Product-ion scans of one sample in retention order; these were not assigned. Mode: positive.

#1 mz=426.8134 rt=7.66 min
ProductMz	I %
115.112	44
117.090	60
173.152	100
185.133	34
214.153	77
231.194	83
289.238	32
291.219	37
347.278	29
387.269	27

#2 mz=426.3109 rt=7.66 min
ProductMz	I %
115.111	80
117.090	31
173.152	100
175.132	29
185.134	53
214.152	55
231.195	61
289.234	26
423.829	25
426.308	40

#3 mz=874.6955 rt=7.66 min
ProductMz	I %
173.153	89
231.162	48
231.191	93
269.146	55
309.272	100
383.306	84
441.203	50
612.906	52
870.606	70
872.564	50

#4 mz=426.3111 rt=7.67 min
ProductMz	I %
115.111	43
173.152	100
174.156	29
185.132	46
214.154	58
231.194	79
233.171	33
243.174	34
272.195	26
426.306	27

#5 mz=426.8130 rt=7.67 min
ProductMz	I %
115.111	69
117.089	50
173.152	100
174.152	31
175.134	25
185.133	44
214.153	99
231.193	31
243.174	63
289.236	37

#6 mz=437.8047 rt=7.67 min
ProductMz	I %
173.152	22
214.157	25
231.197	17
339.285	53
340.286	16
419.243	47
426.305	23
426.812	24
435.316	18
437.799	100

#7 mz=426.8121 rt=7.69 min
ProductMz	I %
115.110	57
117.090	53
173.152	100
174.153	24
175.133	31
231.192	24
233.175	26
312.223	14
369.266	14
371.243	16

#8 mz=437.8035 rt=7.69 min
ProductMz	I %
173.153	14
185.128	12
214.152	18
243.172	18
339.286	18
340.293	13
419.242	20
426.301	25
426.805	18
437.799	100

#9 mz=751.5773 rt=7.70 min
ProductMz	I %
101.097	4
115.077	5
115.111	13
117.090	6
173.152	11
175.130	9
365.139	9
441.220	5
743.058	5
751.570	100

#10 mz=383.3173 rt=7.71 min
ProductMz	I %
142.940	36
151.095	36
179.106	42
270.812	35
339.342	36
381.202	100
381.311	25

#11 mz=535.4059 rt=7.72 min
ProductMz	I %
133.084	12
273.695	9
471.182	15
526.883	47
527.383	46
528.377	9
529.363	12
529.867	23
530.367	9
535.400	100

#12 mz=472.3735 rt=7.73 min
ProductMz	I %
133.102	33
191.148	41
196.122	34
233.171	36
265.188	45
351.201	34
356.260	33
363.179	33
464.455	36
472.368	100

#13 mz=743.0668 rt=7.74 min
ProductMz	I %
115.111	17
117.090	20
159.136	17
173.150	37
231.193	34
269.722	16
291.222	14
330.234	16
473.371	24
743.059	100

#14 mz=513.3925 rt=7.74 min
ProductMz	I %
157.121	17
502.873	17
503.373	15
504.874	63
505.369	60
506.372	14
507.353	25
507.846	15
511.888	22
513.386	100

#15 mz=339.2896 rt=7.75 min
ProductMz	I %
295.017	4
296.291	2
337.103	46
337.198	4
339.286	100

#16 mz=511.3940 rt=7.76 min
ProductMz	I %
157.121	41
215.158	22
264.179	30
502.874	100
503.383	55
503.874	28
504.379	20
504.876	39
505.361	41
511.386	76

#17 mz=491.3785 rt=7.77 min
ProductMz	I %
233.170	23
291.216	17
362.717	17
373.704	15
482.859	100
483.358	61
483.861	22
485.337	36
485.836	21
491.371	86

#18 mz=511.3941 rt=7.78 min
ProductMz	I %
157.121	37
215.163	12
264.182	11
348.761	14
502.875	100
503.377	45
503.877	10
505.349	28
505.855	12
511.387	45

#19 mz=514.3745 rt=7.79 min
ProductMz	I %
157.122	42
215.163	44
502.871	75
503.376	75
505.351	43
505.856	53
511.388	43
511.892	47
512.391	40
514.368	100

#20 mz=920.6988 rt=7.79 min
ProductMz	I %
229.917	9
250.908	10
410.000	9
433.943	9
565.965	11
677.971	20
789.989	22
903.657	14
918.664	9
920.688	100

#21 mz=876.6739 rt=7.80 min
ProductMz	I %
111.117	4
133.086	5
221.141	4
265.158	5
529.351	4
859.639	16
860.638	7
861.625	4
874.695	4
876.663	100

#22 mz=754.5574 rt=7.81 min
ProductMz	I %
115.111	8
173.152	11
233.172	7
743.058	7
743.557	7
744.065	6
751.570	94
752.072	100
752.575	48
754.549	73

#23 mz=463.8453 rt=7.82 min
ProductMz	I %
115.112	13
117.090	11
173.152	38
272.197	15
383.311	100
384.316	26
452.848	13
455.324	22
455.824	22
463.840	45

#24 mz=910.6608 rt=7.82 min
ProductMz	I %
117.090	2
173.147	2
232.195	2
414.874	1
679.453	1
906.698	13
907.703	7
908.699	2
908.873	2
910.654	100

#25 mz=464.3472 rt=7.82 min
ProductMz	I %
115.111	13
117.089	9
173.152	12
174.156	9
185.133	8
214.152	10
231.194	6
383.313	100
384.314	31
385.313	10

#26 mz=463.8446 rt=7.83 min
ProductMz	I %
115.111	13
173.152	27
214.153	19
383.312	100
384.315	22
452.847	21
453.350	17
455.328	47
455.829	14
463.840	30

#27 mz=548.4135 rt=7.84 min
ProductMz	I %
155.090	9
199.124	10
291.212	11
466.419	11
467.425	10
471.372	12
539.896	27
540.397	25
540.899	14
548.409	100

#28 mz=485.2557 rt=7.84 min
ProductMz	I %
108.091	4
126.983	4
133.086	4
143.945	4
196.127	4
271.195	4
470.348	5
482.367	10
483.367	19
485.250	100

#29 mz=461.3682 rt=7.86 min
ProductMz	I %
115.110	32
173.151	48
214.154	34
272.198	34
362.333	33
383.312	100
452.851	57
453.351	29
455.327	84
455.829	34

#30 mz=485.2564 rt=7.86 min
ProductMz	I %
97.064	6
129.073	6
142.938	7
195.123	9
197.134	6
221.141	10
341.250	6
406.393	6
483.372	6
485.251	100

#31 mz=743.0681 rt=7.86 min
ProductMz	I %
115.111	69
117.090	57
133.086	51
173.153	100
177.113	35
231.192	43
233.176	79
269.716	53
298.740	43
356.778	47

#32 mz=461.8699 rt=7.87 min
ProductMz	I %
115.110	25
173.152	51
214.155	30
231.196	21
243.175	23
383.312	36
452.849	42
453.352	27
455.325	100
455.827	54

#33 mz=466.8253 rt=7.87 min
ProductMz	I %
173.153	21
214.154	30
243.175	15
272.196	16
455.324	37
455.829	48
456.331	18
463.841	27
464.342	28
466.821	100

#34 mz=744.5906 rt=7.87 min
ProductMz	I %
115.111	6
117.091	6
173.152	13
185.133	7
214.153	6
231.195	7
313.306	5
727.558	15
728.558	7
744.583	100

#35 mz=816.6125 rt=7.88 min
ProductMz	I %
115.109	18
173.151	19
233.171	8
249.218	6
267.202	7
485.251	10
501.219	7
717.516	8
775.556	6
816.603	100

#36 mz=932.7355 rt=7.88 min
ProductMz	I %
151.092	6
249.203	6
416.009	6
479.230	15
567.321	6
664.871	6
851.611	7
928.621	9
929.631	11
932.724	100

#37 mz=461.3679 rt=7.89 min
ProductMz	I %
115.111	31
173.152	75
214.153	36
243.174	38
272.196	26
383.311	21
452.850	59
453.351	35
455.328	100
455.829	38

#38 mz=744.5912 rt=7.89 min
ProductMz	I %
115.111	5
133.084	6
173.152	14
214.153	4
231.195	8
265.159	5
269.720	7
727.556	13
728.557	7
744.583	100

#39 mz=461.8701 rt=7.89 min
ProductMz	I %
115.110	23
173.152	80
214.154	33
243.174	28
272.196	24
383.310	28
452.849	65
453.350	26
455.327	100
455.828	51

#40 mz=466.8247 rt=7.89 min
ProductMz	I %
115.111	16
173.153	26
214.154	22
243.175	24
272.195	15
455.327	53
455.829	35
463.839	33
464.342	19
466.819	100

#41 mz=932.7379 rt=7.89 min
ProductMz	I %
101.055	4
150.048	4
231.194	5
332.249	4
366.118	4
384.323	5
489.282	4
887.682	5
930.633	5
932.725	100

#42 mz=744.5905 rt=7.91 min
ProductMz	I %
115.111	21
117.090	19
173.153	47
214.156	14
231.193	16
233.171	32
243.175	20
269.718	14
298.739	14
744.582	100

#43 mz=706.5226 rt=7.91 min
ProductMz	I %
145.011	17
175.111	19
215.153	17
331.235	17
359.336	24
365.139	41
685.542	34
686.532	25
702.561	100
703.556	26

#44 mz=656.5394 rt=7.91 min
ProductMz	I %
117.090	15
133.084	13
175.132	16
177.110	20
233.172	13
313.307	15
415.251	28
639.503	100
640.507	56
641.502	29

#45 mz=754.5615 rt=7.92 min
ProductMz	I %
115.111	9
117.088	9
173.153	11
233.173	6
743.062	5
743.560	4
751.571	100
752.073	83
752.575	43

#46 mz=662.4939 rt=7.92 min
ProductMz	I %
145.121	42
177.110	4
217.177	10
289.235	8
361.297	5
433.347	4
641.497	3
658.536	9
659.533	4
662.488	100

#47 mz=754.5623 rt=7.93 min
ProductMz	I %
115.111	11
117.090	9
173.153	14
233.172	5
743.056	8
751.572	70
752.073	100
752.579	50

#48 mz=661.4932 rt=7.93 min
ProductMz	I %
131.070	2
133.084	2
145.121	4
289.233	2
640.506	3
641.508	3
657.530	9
658.533	14
659.542	7
661.484	100

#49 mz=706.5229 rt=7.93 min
ProductMz	I %
107.962	31
133.104	36
233.167	34
262.050	41
365.131	100
479.319	33
546.262	33
685.753	33
702.561	54
704.112	33

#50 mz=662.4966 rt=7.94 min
ProductMz	I %
117.091	4
145.121	14
233.174	4
289.238	8
334.285	4
361.300	5
542.405	4
658.535	5
659.537	4
662.488	100

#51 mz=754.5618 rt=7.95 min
ProductMz	I %
115.111	7
117.091	7
173.152	10
231.193	7
233.174	7
743.053	6
751.571	100
752.073	82
752.576	43
754.551	55

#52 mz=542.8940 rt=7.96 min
ProductMz	I %
157.122	30
233.173	32
461.281	22
531.896	82
532.394	40
534.378	35
540.411	52
540.910	63
541.232	29
542.887	100

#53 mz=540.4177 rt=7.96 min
ProductMz	I %
157.123	39
215.158	33
261.707	27
273.204	27
461.277	37
531.894	100
532.398	56
532.905	34
534.373	28
535.377	28

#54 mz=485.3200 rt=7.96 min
ProductMz	I %
126.989	10
133.085	10
175.132	9
177.110	12
195.121	56
343.315	11
405.356	100
406.361	34
407.370	14
472.951	10

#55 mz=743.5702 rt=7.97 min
ProductMz	I %
115.111	39
117.090	21
173.152	76
231.192	35
233.172	25
269.716	18
289.238	20
298.741	27
385.801	20
743.560	100

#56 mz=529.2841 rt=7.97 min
ProductMz	I %
117.089	28
142.936	18
157.123	19
215.164	9
251.187	9
349.266	10
389.287	9
450.411	24
451.419	12
529.276	100

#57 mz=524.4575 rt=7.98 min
ProductMz	I %
133.085	14
177.109	10
283.175	25
284.175	6
313.310	13
443.308	9
463.402	8
507.423	100
508.426	27
509.430	7

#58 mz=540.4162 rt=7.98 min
ProductMz	I %
157.121	50
290.724	26
291.222	22
319.755	20
531.897	100
532.402	43
532.897	25
534.375	32
534.876	16
540.408	92

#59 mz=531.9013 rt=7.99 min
ProductMz	I %
529.277	15
529.406	100
530.277	6
531.897	4

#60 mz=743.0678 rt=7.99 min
ProductMz	I %
115.110	27
117.088	20
173.153	56
231.194	48
233.173	11
289.234	13
298.739	10
327.758	16
386.301	16
743.060	100

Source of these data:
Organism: Homo sapiens
MS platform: maXis
Study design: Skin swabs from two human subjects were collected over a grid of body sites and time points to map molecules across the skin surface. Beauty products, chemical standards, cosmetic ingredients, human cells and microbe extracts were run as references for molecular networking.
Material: skin swab
Data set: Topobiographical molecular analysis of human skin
